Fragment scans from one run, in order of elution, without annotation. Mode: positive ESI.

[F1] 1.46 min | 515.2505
MZ | Rel. Int.
:--- | :---
72.0802 | 10
127.0847 | 11
130.0478 | 9
141.1037 | 28
143.1198 | 14
155.0843 | 9
169.0968 | 14
186.1210 | 22
199.0991 | 11
214.1180 | 21
284.1236 | 13
302.1339 | 100
303.1398 | 10
356.1866 | 9

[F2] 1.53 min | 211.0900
MZ | Rel. Int.
:--- | :---
86.0898 | 3
141.0561 | 3
155.1489 | 3
168.0666 | 65
169.0732 | 8
181.0812 | 10
182.0837 | 4
183.0889 | 23
193.0729 | 5
196.0621 | 25
197.0641 | 15
198.0661 | 3
211.0864 | 100

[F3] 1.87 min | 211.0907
MZ | Rel. Int.
:--- | :---
168.0687 | 100
169.0729 | 13
181.0810 | 5
182.0855 | 6
183.0920 | 45
196.0640 | 42
197.0691 | 7
211.0872 | 88

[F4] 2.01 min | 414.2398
MZ | Rel. Int.
:--- | :---
70.0632 | 7
86.0947 | 7
130.0500 | 13
143.1178 | 11
147.0781 | 37
213.1243 | 32
227.1034 | 14
244.1302 | 100
245.1327 | 8

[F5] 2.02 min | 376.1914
MZ | Rel. Int.
:--- | :---
70.0648 | 20
91.0533 | 9
116.0726 | 44
125.0667 | 12
136.0756 | 84
155.0822 | 11
164.0730 | 11
233.1296 | 100
234.1256 | 15
261.1251 | 8
262.1089 | 10
279.1303 | 17
294.1808 | 9
312.1965 | 15

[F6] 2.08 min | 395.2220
MZ | Rel. Int.
:--- | :---
70.0638 | 9
110.0712 | 86
155.0928 | 61
197.1292 | 67
198.1280 | 13
217.1200 | 41
221.1073 | 11
235.1202 | 10
248.1147 | 10
249.0987 | 30
266.1264 | 100
267.1308 | 10
328.1402 | 9
363.1736 | 10

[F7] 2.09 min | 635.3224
MZ | Rel. Int.
:--- | :---
147.1105 | 24
181.0958 | 34
203.1189 | 27
217.1171 | 37
244.1582 | 100
245.1049 | 29
254.1311 | 20
314.1732 | 45
328.1642 | 40
341.1880 | 73
392.1605 | 41
393.1607 | 27
571.3248 | 38
635.3268 | 51

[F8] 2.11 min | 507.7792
MZ | Rel. Int.
:--- | :---
110.0708 | 27
155.0934 | 19
191.0819 | 22
208.1085 | 17
217.1196 | 100
235.1204 | 14
237.1185 | 13
266.1261 | 35
314.1730 | 47
345.1694 | 22
346.1541 | 18
363.1774 | 36
473.2259 | 13
474.2124 | 27

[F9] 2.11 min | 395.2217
MZ | Rel. Int.
:--- | :---
70.0622 | 11
86.0954 | 10
110.0718 | 77
155.0942 | 53
181.0997 | 12
217.1201 | 42
235.1168 | 9
249.0991 | 48
266.1271 | 100
300.1429 | 12
314.1733 | 10
328.1388 | 15
339.2064 | 15
363.1790 | 14

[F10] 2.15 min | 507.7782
MZ | Rel. Int.
:--- | :---
70.0647 | 18
171.1508 | 18
182.0808 | 15
191.0813 | 15
213.1244 | 54
217.1192 | 100
246.1202 | 19
266.1256 | 43
314.1706 | 47
337.1888 | 16
345.1697 | 24
346.1542 | 27
363.1785 | 30
474.2186 | 42

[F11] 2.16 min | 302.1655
MZ | Rel. Int.
:--- | :---
70.0671 | 37
84.0444 | 57
101.0738 | 24
130.0504 | 39
136.0748 | 58
169.1346 | 88
197.1286 | 77
202.1104 | 46
216.1241 | 33
227.1010 | 49
233.1280 | 100
234.1266 | 40
244.1256 | 72
245.1493 | 32

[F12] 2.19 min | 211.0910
MZ | Rel. Int.
:--- | :---
167.0582 | 4
168.0692 | 83
169.0708 | 13
179.0571 | 10
181.0733 | 5
183.0922 | 38
184.0964 | 9
196.0631 | 51
197.0708 | 53
198.0743 | 7
211.0874 | 100

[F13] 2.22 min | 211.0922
MZ | Rel. Int.
:--- | :---
98.0574 | 8
154.0723 | 13
168.0677 | 100
169.0718 | 33
179.0592 | 14
182.0832 | 9
183.0903 | 54
184.0964 | 11
193.0735 | 6
196.0644 | 56
197.0707 | 91
198.0724 | 12

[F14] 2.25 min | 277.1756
MZ | Rel. Int.
:--- | :---
70.0647 | 57
84.0428 | 27
86.0954 | 45
130.0513 | 24
147.0780 | 32
151.1209 | 13
169.1346 | 36
183.1483 | 100
184.1480 | 21
197.1278 | 12
211.1448 | 85
227.1039 | 34
244.1312 | 26
264.2066 | 26

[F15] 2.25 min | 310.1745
MZ | Rel. Int.
:--- | :---
70.0618 | 29
104.0520 | 30
116.0611 | 9
120.0802 | 36
129.1019 | 19
147.1138 | 43
167.1520 | 10
217.1300 | 85
218.1430 | 10
226.1564 | 15
244.1668 | 100
245.1368 | 22
300.1771 | 39
301.1640 | 16

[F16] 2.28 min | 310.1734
MZ | Rel. Int.
:--- | :---
70.0645 | 38
84.0807 | 21
104.0534 | 15
120.0814 | 22
129.1011 | 13
130.0861 | 22
147.1137 | 42
181.1019 | 6
217.1352 | 31
218.1380 | 6
226.1573 | 16
244.1660 | 100
245.1390 | 11
300.1680 | 14

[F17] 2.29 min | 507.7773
MZ | Rel. Int.
:--- | :---
110.0710 | 30
181.0977 | 24
209.0889 | 21
213.1217 | 32
217.1202 | 100
266.1235 | 37
312.1956 | 22
314.1710 | 91
345.1685 | 40
346.1606 | 24
363.1776 | 34
364.1822 | 22
473.2318 | 21
474.2095 | 36

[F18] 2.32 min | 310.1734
MZ | Rel. Int.
:--- | :---
70.0642 | 35
84.0810 | 11
104.0545 | 11
120.0812 | 25
129.0993 | 6
130.0861 | 16
147.1129 | 34
148.1194 | 5
153.1013 | 7
217.1341 | 37
226.1562 | 13
244.1654 | 100
245.1606 | 18
300.1747 | 13

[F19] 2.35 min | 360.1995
MZ | Rel. Int.
:--- | :---
70.0636 | 6
104.0546 | 11
183.1486 | 5
229.1548 | 100
230.1578 | 16

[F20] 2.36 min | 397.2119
MZ | Rel. Int.
:--- | :---
70.0634 | 18
86.0943 | 20
138.1293 | 18
157.1339 | 26
169.0609 | 21
183.0774 | 16
183.1491 | 28
185.1294 | 16
211.1420 | 16
213.0853 | 17
215.1406 | 23
229.1544 | 100
263.1293 | 15
267.1097 | 15

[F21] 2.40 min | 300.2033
MZ | Rel. Int.
:--- | :---
70.0615 | 33
81.0663 | 21
102.0907 | 49
118.0610 | 14
123.1185 | 17
132.0810 | 20
142.0675 | 22
145.0486 | 70
159.0894 | 100
170.0601 | 37
195.1442 | 15
202.1056 | 74
216.1254 | 36
298.2153 | 15

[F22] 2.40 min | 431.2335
MZ | Rel. Int.
:--- | :---
120.0811 | 37
141.1035 | 63
156.0796 | 19
169.0964 | 100
170.1011 | 15
215.1390 | 48
216.1435 | 31
217.1362 | 41
229.1540 | 16
245.1303 | 27
247.1135 | 33
263.1395 | 28
269.1408 | 23
270.1240 | 43

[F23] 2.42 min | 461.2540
MZ | Rel. Int.
:--- | :---
70.0642 | 6
157.0973 | 34
169.1349 | 4
197.1287 | 4
205.1021 | 20
229.1558 | 100
230.1596 | 14
263.1386 | 17
360.1924 | 9

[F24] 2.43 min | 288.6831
MZ | Rel. Int.
:--- | :---
70.0629 | 6
83.0596 | 5
86.0936 | 7
95.0597 | 8
110.0715 | 100
111.0734 | 11
116.0694 | 25
122.0698 | 6
178.1340 | 81
179.1366 | 6
206.1270 | 5
223.1555 | 58
224.1585 | 6
251.1528 | 12

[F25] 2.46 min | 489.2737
MZ | Rel. Int.
:--- | :---
70.0636 | 11
116.0716 | 10
136.0749 | 44
183.1492 | 63
211.1446 | 87
212.1469 | 10
233.1293 | 100
234.1320 | 16
261.1241 | 79
262.1227 | 15
263.1385 | 32
279.1348 | 44
374.2068 | 13
376.1857 | 15

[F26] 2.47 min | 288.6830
MZ | Rel. Int.
:--- | :---
70.0661 | 12
83.0590 | 8
86.0959 | 5
110.0709 | 100
111.0725 | 6
116.0717 | 12
178.1342 | 46
179.1343 | 8
207.1249 | 4
223.1566 | 32
251.1489 | 18

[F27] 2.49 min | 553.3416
MZ | Rel. Int.
:--- | :---
167.0823 | 9
183.1492 | 11
184.1106 | 8
211.1447 | 14
212.1044 | 52
229.1558 | 100
230.1579 | 14
239.1382 | 8
267.1355 | 9
309.1481 | 18
325.1881 | 23
326.1796 | 9
343.1983 | 12
440.2496 | 23

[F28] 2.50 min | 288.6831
MZ | Rel. Int.
:--- | :---
70.0658 | 9
86.0942 | 7
110.0706 | 100
116.0691 | 16
138.0617 | 7
166.0643 | 4
178.1353 | 60
179.1372 | 10
183.1470 | 5
206.1316 | 7
223.1564 | 55
224.1612 | 10
251.1520 | 24

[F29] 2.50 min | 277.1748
MZ | Rel. Int.
:--- | :---
70.0631 | 43
86.0965 | 48
122.0626 | 20
123.0151 | 20
125.0694 | 32
167.0784 | 100
170.0527 | 19
183.1484 | 70
184.1033 | 27
195.0761 | 58
212.1061 | 76
229.1612 | 48
239.1343 | 23
263.1316 | 20

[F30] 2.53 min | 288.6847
MZ | Rel. Int.
:--- | :---
70.0638 | 12
86.0955 | 8
93.0431 | 6
95.0596 | 7
110.0719 | 100
111.0753 | 8
116.0713 | 13
178.1337 | 60
179.1353 | 6
206.1320 | 7
223.1560 | 53
224.1584 | 7
251.1502 | 20

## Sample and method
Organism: Pseudomonas aeruginosa
Acquired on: microTOF LC
Study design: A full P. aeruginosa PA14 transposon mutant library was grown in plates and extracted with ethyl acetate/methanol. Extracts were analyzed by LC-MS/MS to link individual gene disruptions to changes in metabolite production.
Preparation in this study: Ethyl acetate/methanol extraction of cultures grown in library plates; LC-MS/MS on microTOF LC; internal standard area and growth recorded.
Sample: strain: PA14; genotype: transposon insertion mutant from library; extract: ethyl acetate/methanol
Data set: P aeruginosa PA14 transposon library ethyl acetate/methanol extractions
